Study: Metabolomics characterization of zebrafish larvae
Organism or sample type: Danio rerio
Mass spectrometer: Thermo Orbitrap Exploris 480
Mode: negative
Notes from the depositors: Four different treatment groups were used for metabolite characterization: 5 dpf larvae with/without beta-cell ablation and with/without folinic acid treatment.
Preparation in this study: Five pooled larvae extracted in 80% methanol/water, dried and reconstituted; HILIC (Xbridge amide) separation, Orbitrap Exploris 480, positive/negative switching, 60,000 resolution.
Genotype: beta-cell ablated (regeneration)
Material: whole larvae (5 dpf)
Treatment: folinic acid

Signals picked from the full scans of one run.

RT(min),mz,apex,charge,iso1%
2.97,172.098,2.3e5,1,11
2.97,214.028,8.9e4,-,-
2.97,270.008,7.3e4,-,-
2.99,170.021,3.8e5,-,-
2.99,744.518,3.4e5,1,51
2.99,117.056,3.2e5,-,-
2.99,332.045,3.2e5,1,18
2.99,87.045,2.5e5,-,-
2.99,124.002,1.3e5,-,-
2.99,181.122,1.3e5,-,-
2.99,302.034,6.4e4,-,-
3.00,144.923,9.1e4,-,-
3.00,159.066,5.8e4,-,-
3.01,85.004,5.0e5,-,-
3.02,273.128,1.5e5,-,-
3.04,117.929,1.2e5,-,-
3.05,861.549,2.9e5,-,-
3.05,277.156,2.5e5,1,21
3.05,224.060,1.9e5,-,-
3.05,286.003,1.0e5,-,-
3.05,181.014,9.0e4,-,-
3.05,371.044,6.5e4,-,-
3.07,85.004,4.9e5,-,-
3.07,91.004,6.5e4,-,-
3.08,100.934,1.2e5,-,-
3.10,87.009,4.9e5,1,7
3.11,94.981,2.1e5,-,-
3.11,165.023,1.0e5,-,-
3.12,164.035,1.2e5,-,-
3.12,802.671,5.3e4,-,-
3.14,85.004,5.2e5,-,-
3.14,141.020,3.8e5,-,-
3.14,88.004,3.6e5,-,-
3.14,172.958,1.7e5,-,-
3.14,194.906,1.0e5,-,-
3.14,229.029,5.8e4,-,-
3.15,313.079,2.0e5,-,-
3.15,248.005,1.0e5,-,-
3.15,284.934,8.8e4,-,-
3.15,173.082,7.5e4,-,-
3.15,302.945,6.7e4,-,-
3.16,87.009,4.8e5,-,-
3.16,371.026,6.4e4,-,-
3.18,165.041,1.3e5,-,-
3.18,179.038,9.0e4,-,-
3.18,318.940,7.4e4,-,-
3.18,899.565,7.1e4,-,-
3.18,188.050,5.2e4,-,-
3.20,730.466,6.3e4,1,44
3.20,774.530,5.2e4,-,-
3.22,99.009,2.7e5,-,-
3.22,97.030,2.3e5,-,-
3.22,832.607,1.0e5,-,-
3.22,838.554,1.0e5,-,-
3.22,325.311,6.8e4,-,-
3.22,846.623,5.8e4,-,-
3.22,188.952,5.5e4,-,-
3.22,314.079,5.3e4,-,-
3.23,862.558,3.1e5,-,-
3.23,305.052,7.7e4,-,-
3.24,141.019,3.7e5,1,9
3.24,313.024,8.8e4,-,-
3.25,170.997,4.1e5,-,-
3.25,308.062,1.3e5,-,-
3.26,190.055,2.6e5,1,10
3.26,280.997,1.2e5,-,-
3.27,85.004,5.7e5,-,-
3.27,176.039,5.3e4,-,-
3.29,299.008,3.2e5,-,-
3.29,160.935,8.9e4,-,-
3.29,174.947,5.1e4,-,-
3.29,159.939,5.1e4,-,-
3.31,137.986,7.7e4,-,-
3.32,863.564,2.0e5,1,46
3.33,85.030,4.9e5,1,7
3.33,88.004,3.6e5,-,-
3.33,331.035,2.0e5,-,-
3.33,789.548,1.9e5,-,-
3.33,829.607,1.7e5,1,52
3.33,775.549,1.6e5,1,43
3.33,228.945,1.0e5,-,-
3.33,282.252,8.2e4,-,-
3.33,321.083,7.7e4,-,-
3.33,335.098,7.2e4,-,-
3.33,339.327,5.3e4,-,-
3.34,141.019,3.7e5,-,-
3.34,280.031,2.3e5,1,14
3.34,298.042,1.6e5,1,16
3.34,320.956,1.2e5,-,-
3.34,105.038,9.9e4,-,-
3.34,165.023,9.7e4,-,-
3.34,204.028,5.5e4,-,-
3.34,407.047,5.2e4,-,-
3.35,99.009,3.6e5,-,-
3.35,132.047,2.7e5,-,-
3.35,421.081,1.1e5,-,-
3.35,150.020,6.4e4,-,-
3.35,119.017,6.1e4,-,-
3.35,395.047,5.5e4,-,-
3.35,134.036,5.3e4,-,-
3.35,162.982,5.2e4,-,-
3.35,201.113,5.1e4,-,-
3.37,199.025,2.1e5,1,13
3.37,218.039,1.7e5,1,19
3.37,248.973,1.5e5,-,-
3.37,352.013,9.6e4,-,-
3.37,323.019,5.8e4,-,-
3.39,106.041,2.2e5,-,-
3.39,774.492,5.8e4,-,-
3.39,662.440,5.2e4,-,-
3.41,403.070,6.1e4,-,-
3.42,348.076,7.1e4,-,-
3.44,85.004,5.9e5,-,-
3.44,87.009,1.9e5,-,-
3.44,97.029,1.7e5,-,-
3.44,470.130,9.8e4,1,20
3.44,790.551,5.3e4,-,-
3.45,100.961,5.4e4,-,-
3.48,609.331,4.8e5,-,-
3.48,311.296,2.4e5,1,29
3.48,566.346,1.8e5,1,34
3.49,438.104,5.9e4,-,-
3.50,117.046,1.5e5,-,-
3.51,611.344,7.8e4,-,-
3.51,337.311,5.6e4,-,-
3.52,97.030,2.0e5,-,-
3.52,132.900,1.9e5,-,-
3.53,79.030,5.1e5,-,-
3.53,117.019,1.1e5,-,-
3.53,256.013,7.9e4,-,-
3.55,116.929,5.9e5,-,-
3.55,141.019,3.8e5,-,-
3.55,788.545,3.8e5,-,-
3.55,130.957,2.9e5,-,-
3.55,215.129,2.1e5,-,-
3.55,610.334,1.6e5,-,-
3.55,221.030,1.5e5,-,-
3.55,214.028,1.0e5,-,-
3.56,92.928,4.1e5,-,-
3.56,295.052,6.3e4,-,-
3.57,103.015,7.9e4,-,-
3.58,273.020,5.0e5,-,-
3.58,222.063,5.6e4,-,-
3.59,85.004,4.9e5,-,-
3.59,169.834,1.1e5,-,-
3.59,167.837,9.0e4,-,-
3.59,315.075,7.0e4,-,-
3.59,202.091,6.8e4,-,-
3.60,94.925,5.0e5,-,-
3.60,79.030,3.5e5,-,-
3.60,108.902,6.3e4,-,-
3.61,258.054,4.1e5,-,-
3.61,129.019,2.3e5,-,-
3.61,860.500,2.1e5,-,-
3.61,293.055,1.7e5,-,-
3.61,363.105,1.4e5,-,-
3.61,377.084,1.2e5,-,-
3.61,823.582,1.2e5,-,-
3.61,862.503,9.7e4,-,-
3.61,825.580,6.5e4,-,-
3.61,224.082,6.4e4,-,-
3.61,514.307,5.4e4,-,-
3.61,196.029,5.1e4,-,-
3.62,220.986,3.3e5,1,11
3.62,218.970,1.5e5,-,-
3.62,236.981,9.7e4,-,-
3.62,174.982,7.9e4,-,-
3.64,135.895,4.1e5,1,9
3.64,372.304,9.3e4,-,-
3.65,117.027,1.8e5,-,-
3.65,259.057,6.9e4,-,-
3.67,782.477,7.1e4,-,-
3.68,558.312,6.1e5,1,28
3.68,576.286,2.3e5,1,32
3.68,134.865,8.5e4,-,-
3.68,250.996,5.9e4,-,-
3.68,110.899,5.4e4,-,-
3.69,584.349,5.8e5,1,30
3.69,116.929,5.3e5,-,-
3.69,563.347,3.4e5,-,-
3.69,194.906,1.8e5,-,-
3.69,464.315,1.6e5,1,21
3.69,580.362,1.1e5,1,48
3.69,212.065,9.4e4,-,-
3.69,332.059,8.7e4,-,-
3.69,450.299,7.7e4,-,-
3.69,591.378,7.4e4,1,33
3.69,582.333,6.0e4,-,-
3.70,268.023,9.4e4,-,-
3.70,314.066,7.9e4,-,-
3.70,526.293,7.4e4,-,-
3.72,141.019,3.3e5,-,-
3.73,183.007,4.0e5,1,8
3.73,85.030,3.3e5,-,-
3.73,208.935,2.9e5,-,-
3.73,173.004,2.8e5,-,-
3.73,822.578,2.1e5,-,-
3.73,80.975,2.0e5,-,-
3.73,260.051,1.8e5,-,-
3.73,277.060,1.7e5,-,-
3.73,210.932,1.1e5,-,-
3.73,145.014,1.1e5,-,-
3.73,132.868,1.0e5,-,-
3.73,178.859,8.4e4,-,-
3.73,277.007,7.2e4,-,-
3.73,542.302,7.1e4,-,-
3.73,174.861,7.0e4,-,-
3.73,99.926,6.1e4,-,-
3.73,202.069,5.3e4,-,-
3.73,286.912,5.1e4,-,-
3.73,279.004,5.1e4,-,-
3.74,544.318,4.9e5,1,27
3.74,565.362,3.1e5,1,21
3.74,364.098,2.8e5,1,20
3.74,158.939,2.5e5,-,-
3.74,269.007,2.3e5,-,-
3.74,358.017,2.2e5,1,17
3.74,528.286,1.7e5,-,-
3.74,70.946,1.5e5,-,-
3.74,612.380,1.5e5,1,46
3.74,861.503,1.3e5,-,-
3.74,564.351,1.2e5,-,-
3.74,568.362,1.1e5,-,-
3.74,342.109,1.1e5,-,-
3.74,824.578,1.1e5,-,-
3.74,195.976,1.1e5,-,-
3.74,234.063,1.1e5,-,-
3.74,572.349,1.1e5,-,-
3.74,142.973,1.1e5,-,-
3.74,193.979,1.0e5,-,-
3.74,72.943,9.8e4,-,-
3.74,140.976,9.7e4,-,-
3.74,582.377,9.3e4,-,-
3.74,94.991,7.1e4,-,-
3.74,163.040,7.1e4,-,-
3.74,182.857,5.2e4,-,-
3.74,87.973,5.2e4,-,-
3.74,197.973,5.1e4,-,-
3.75,88.004,2.9e5,-,-
3.75,82.972,1.1e5,-,-
3.75,659.057,8.0e4,1,41
3.76,80.975,2.4e5,-,-
3.76,153.004,7.8e4,-,-
3.78,838.512,6.6e4,1,71
3.81,590.258,5.3e4,-,-
3.82,241.030,2.2e5,-,-
3.82,540.331,2.1e5,-,-
3.82,217.028,8.9e4,-,-
3.82,516.286,8.5e4,-,-
3.82,492.346,7.1e4,-,-
3.82,551.347,5.2e4,-,-
3.83,166.018,1.8e5,-,-
3.83,586.367,1.4e5,1,26
3.83,286.003,9.8e4,-,-
3.83,504.309,5.6e4,-,-
3.84,554.345,3.1e5,1,31
3.84,588.260,7.2e4,-,-
3.85,202.091,6.2e4,-,-
3.86,96.922,8.5e4,-,-
3.86,254.045,7.5e4,-,-
3.87,888.516,3.3e5,-,-
3.87,141.019,2.8e5,-,-
3.87,100.934,1.3e5,-,-
3.87,177.860,1.0e5,-,-
3.87,271.004,9.5e4,-,-
3.87,132.946,8.9e4,-,-
3.87,498.263,8.6e4,1,33
3.87,144.923,8.3e4,-,-
3.87,541.333,7.4e4,-,-
3.87,95.014,7.3e4,-,-
3.87,176.859,6.3e4,-,-
3.88,221.081,1.1e5,-,-
3.88,343.072,9.7e4,1,37
3.88,173.046,6.6e4,-,-
3.90,332.045,2.1e5,-,-
3.90,201.004,2.0e5,-,-
3.90,294.082,1.7e5,1,14
3.90,516.323,1.6e5,1,32
3.90,183.056,1.3e5,-,-
3.90,291.018,1.2e5,-,-
3.90,243.027,1.1e5,-,-
3.90,183.016,1.0e5,-,-
3.90,71.014,9.9e4,-,-
3.90,251.081,9.1e4,-,-
3.90,220.971,7.4e4,-,-
3.90,502.271,7.1e4,-,-
3.90,171.832,6.6e4,-,-
3.90,302.034,6.0e4,-,-
3.91,808.492,5.6e5,1,48
3.91,124.991,5.4e5,-,-
3.91,116.929,5.2e5,-,-
3.91,278.090,4.5e5,-,-
3.91,506.325,3.9e5,1,31
3.91,233.030,3.6e5,-,-
3.91,152.002,3.1e5,-,-
3.91,356.099,2.6e5,1,21
3.91,378.077,2.1e5,-,-
3.91,223.001,2.0e5,-,-
3.91,199.011,1.9e5,-,-
3.91,889.518,1.5e5,1,38
3.91,192.067,1.3e5,-,-
3.91,180.067,1.1e5,-,-
3.91,476.278,1.1e5,1,35
3.91,273.128,9.8e4,-,-
3.91,208.061,8.8e4,-,-
3.91,87.020,8.6e4,-,-
3.91,329.055,8.5e4,-,-
3.91,300.040,7.7e4,-,-
3.91,167.035,7.3e4,-,-
3.91,461.114,7.2e4,-,-
3.91,224.999,6.8e4,-,-
3.91,205.035,6.4e4,-,-
3.91,492.310,6.2e4,-,-
3.91,371.104,6.1e4,-,-
3.91,279.057,5.9e4,-,-
3.91,443.078,5.1e4,-,-
3.92,79.030,4.2e5,-,-
3.92,186.114,3.8e5,-,-
3.92,494.325,2.4e5,1,28
3.92,466.294,2.4e5,1,24
3.92,116.024,2.0e5,-,-
3.92,210.044,1.6e5,-,-
3.92,441.080,1.5e5,-,-
3.92,232.048,1.4e5,-,-
3.92,132.954,1.2e5,-,-
3.92,115.004,1.1e5,-,-
3.92,328.045,1.0e5,-,-
3.92,210.077,7.6e4,-,-
3.92,538.268,6.7e4,-,-
3.92,269.060,6.2e4,-,-
3.92,640.411,5.9e4,-,-
3.92,289.087,5.5e4,-,-
3.92,178.087,5.4e4,-,-
3.93,508.341,2.2e5,1,30
3.93,112.999,1.2e5,-,-
3.93,103.015,8.9e4,-,-
3.93,202.066,6.7e4,-,-
3.94,111.020,2.7e5,-,-
3.94,279.093,9.8e4,-,-
3.94,125.900,5.9e4,-,-
3.95,137.036,3.1e5,-,-
3.95,277.096,1.9e5,-,-
3.95,190.039,8.6e4,-,-
3.95,219.072,8.4e4,-,-
3.95,152.083,5.3e4,-,-
3.96,155.866,8.6e4,-,-
3.96,165.099,7.1e4,-,-
3.96,201.077,5.7e4,-,-
3.99,168.037,9.8e4,-,-
4.00,88.004,3.7e5,-,-
4.00,893.545,3.0e5,1,62
4.00,153.869,1.3e5,-,-
4.00,202.091,5.9e4,-,-
4.00,152.047,5.6e4,-,-
4.01,116.929,4.8e5,-,-
4.01,154.026,2.6e5,-,-
4.01,162.023,1.7e5,-,-
4.01,373.078,1.3e5,-,-
4.01,829.608,9.1e4,1,57
4.01,280.036,5.2e4,-,-
4.02,166.103,5.5e5,-,-
4.02,341.052,8.1e4,-,-
4.03,153.086,3.6e5,-,-
4.03,115.040,1.7e5,-,-
4.03,138.067,1.7e5,-,-
4.04,99.009,4.5e5,-,-
4.04,158.082,6.5e4,-,-
4.04,617.273,5.1e4,-,-
4.06,166.051,2.2e5,-,-
4.06,896.544,1.7e5,1,46
4.07,242.123,1.2e5,-,-
4.07,438.299,5.2e4,-,-
4.08,116.929,5.5e5,-,-
4.08,106.041,1.6e5,-,-
4.12,193.086,2.7e5,-,-
4.14,263.044,1.1e5,-,-
4.15,277.086,1.0e5,-,-
4.15,869.544,7.0e4,1,57
4.16,148.092,5.0e4,-,-
4.17,131.010,7.2e4,-,-
4.18,117.056,2.7e5,1,7
4.18,101.024,2.7e5,-,-
4.18,105.038,1.0e5,-,-
4.18,94.981,5.7e4,-,-
4.19,88.004,4.2e5,-,-
4.20,85.004,6.1e5,-,-
4.20,274.068,5.1e4,-,-
4.22,116.929,5.1e5,-,-
4.25,159.030,1.2e5,-,-
4.25,244.046,6.9e4,-,-
4.25,247.046,5.5e4,-,-
4.26,219.051,2.2e5,-,-
4.26,221.039,1.5e5,1,20
4.27,88.004,4.1e5,-,-
4.27,202.066,6.7e4,-,-
4.28,101.024,2.1e5,-,-
4.29,201.113,3.7e5,-,-
4.29,165.041,2.1e5,-,-
4.29,201.040,2.1e5,-,-
4.29,313.079,8.0e4,-,-
